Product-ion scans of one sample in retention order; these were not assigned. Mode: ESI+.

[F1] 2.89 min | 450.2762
mass          Relative [%]
133.085       100
89.056        50
102.066       30
124.079       25
155.097       24
146.091       23
177.112       21
243.150       14
435.269       14
199.123       13
448.241       13
433.148       11
435.229       11
221.139       11
164.101       10
208.128       10
87.041        9
430.259       9
142.102       9
309.077       8
389.196       8
289.092       7
221.123       7
341.735       7
249.121       7
80.049        7
131.069       7
144.074       7
420.217       7
228.138       7
134.089       6
213.110       6
202.118       6
447.297       6
241.129       6
243.121       6

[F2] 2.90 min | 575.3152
mass          Relative [%]
575.314       100
572.306       14
572.809       8
564.825       7
564.322       6
133.082       5
89.055        4
573.310       4
177.110       2
565.326       2
445.187       2
481.263       1
337.107       1
573.815       1
221.140       1
537.290       1
393.210       1
261.133       1
525.286       1
166.091       1
437.241       1
357.200       1
569.316       1
446.187       1
225.122       1
305.152       1
239.147       1
335.186       1
493.263       1
181.049       1

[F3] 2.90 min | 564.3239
mass          Relative [%]
133.083       100
89.056        86
177.110       50
564.319       31
525.288       27
437.238       20
449.233       18
481.257       17
221.137       16
269.146       15
90.059        15
87.042        14
145.084       14
349.188       14
493.264       13
101.055       12
351.174       12
537.287       11
166.087       10
305.151       10
155.102       10
172.089       10
188.103       10
283.171       10
520.309       10
393.211       10
547.290       8
337.104       8
338.113       7
144.076       7
265.174       7
327.204       7
258.158       7
215.125       7
189.109       7
216.115       7

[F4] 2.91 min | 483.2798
mass          Relative [%]
133.082       100
89.057        81
144.074       63
166.089       57
177.109       49
188.103       34
210.115       34
481.237       32
232.134       28
221.139       19
155.099       14
276.162       11
124.081       10
463.249       10
375.192       9
353.212       8
102.063       8
421.196       7
254.140       7
265.160       7
283.165       6
90.057        6
195.128       6
472.301       6
185.083       6
196.125       6
243.150       6
472.801       5
178.091       5
219.123       5
481.739       5
145.037       5

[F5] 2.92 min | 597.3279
mass          Relative [%]
597.327       100
594.320       12
586.333       8
586.838       7
594.830       6
133.083       4
595.340       3
587.341       3
89.055        3
177.111       2
525.289       2
437.234       1
337.101       1
283.148       1
569.316       1
493.260       1
339.120       1
537.289       1
564.830       1
595.817       1
564.319       1
166.088       1
269.148       1
184.072       1
526.291       1
291.091       1
305.157       1
361.185       1
393.204       1
101.055       1
349.181       1
181.050       1
137.057       1
207.099       1

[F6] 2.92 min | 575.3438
mass          Relative [%]
133.083       100
89.056        84
177.111       57
365.136       23
87.040        22
572.309       18
365.195       14
564.323       14
221.140       13
564.824       13
572.812       12
145.084       11
283.176       9
134.087       8
309.190       8
195.123       8
353.219       8
131.070       8
189.112       7
155.099       7
573.329       7
214.131       7
337.101       7
239.147       7
327.203       6
367.201       6
393.215       6
101.056       6
459.280       6
503.307       5
328.214       5
265.165       5
83.045        5
175.095       5
371.225       5
445.186       5

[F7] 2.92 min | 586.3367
mass          Relative [%]
133.083       100
89.057        91
586.336       44
177.112       43
481.261       24
525.289       22
575.346       19
437.238       19
393.210       19
144.075       17
291.166       14
584.372       14
239.154       13
493.266       13
583.311       12
537.289       12
564.318       12
482.276       10
335.690       10
221.137       10
569.314       10
305.161       9
349.186       9
145.086       8
269.146       8
575.847       8
584.325       8
350.185       8
134.088       8
232.129       7
581.308       7
361.189       7
131.069       7
233.135       7
570.331       7
526.294       7

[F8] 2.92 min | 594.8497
mass          Relative [%]
133.084       100
586.334       94
89.056        93
586.839       66
177.111       49
587.339       45
145.081       28
144.078       25
525.287       25
437.239       24
569.303       24
232.125       22
351.180       22
337.104       20
587.836       18
575.848       18
584.870       18
493.258       18
481.263       18
593.239       17
166.090       17
593.323       16
572.291       16
184.073       15
349.183       14
537.293       14
327.199       14
131.064       13
449.240       13
592.301       13
188.102       13
588.347       13
592.395       13
283.178       13
383.196       13
564.321       13

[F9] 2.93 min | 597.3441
mass          Relative [%]
133.083       100
89.056        64
177.111       63
594.316       37
594.826       25
586.337       24
595.347       15
101.059       15
221.136       11
283.178       11
265.165       9
586.841       9
189.109       9
327.206       8
87.040        8
309.193       7
184.073       6
149.058       6
175.095       6
526.294       6
547.339       5
233.144       5
371.224       5
258.158       5
353.219       5
393.208       5
171.101       5
214.128       5
239.146       5
183.109       5
459.275       5
243.153       5
415.254       5
134.086       4
399.260       4
145.082       4

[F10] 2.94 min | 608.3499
mass          Relative [%]
133.084       100
177.110       74
89.055        70
608.346       42
605.314       39
349.185       19
221.137       18
87.040        17
569.313       16
525.292       15
166.087       15
134.085       15
145.083       14
293.141       14
605.809       14
372.231       14
481.262       14
313.172       13
597.353       12
144.075       12
131.068       11
393.212       11
605.881       11
493.257       11
526.290       11
233.138       10
437.245       10
275.123       10
188.100       8
537.288       8
445.170       8
605.221       8
195.114       8
260.148       8
482.275       8
564.321       8

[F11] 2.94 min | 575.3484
mass          Relative [%]
365.136       100
89.056        35
133.085       33
365.192       25
177.111       22
366.138       21
367.206       18
367.175       11
363.176       10
134.085       9
457.180       9
145.086       8
101.056       8
189.113       8
233.082       8
267.051       7
366.205       7
178.115       6
199.122       6
445.186       6
397.262       6
573.257       6
538.797       6
363.124       6
362.993       6
564.818       6
87.041        5
267.161       5
357.133       5
307.153       5
283.022       5
572.806       5
183.113       5
99.039        5
365.084       5
245.046       4

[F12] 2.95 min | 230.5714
mass          Relative [%]
105.030       100
197.011       46
215.023       40
149.058       34
179.000       30
160.990       23
207.053       23
163.026       19
225.063       19
150.061       14
106.032       13
145.014       9
181.039       5
180.005       4
198.016       4
226.067       4
204.055       3

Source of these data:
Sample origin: Homo sapiens
Instrument: maXis
This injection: clinical group: healthy; material: skin
Study: DrugMetabolism
Keywords: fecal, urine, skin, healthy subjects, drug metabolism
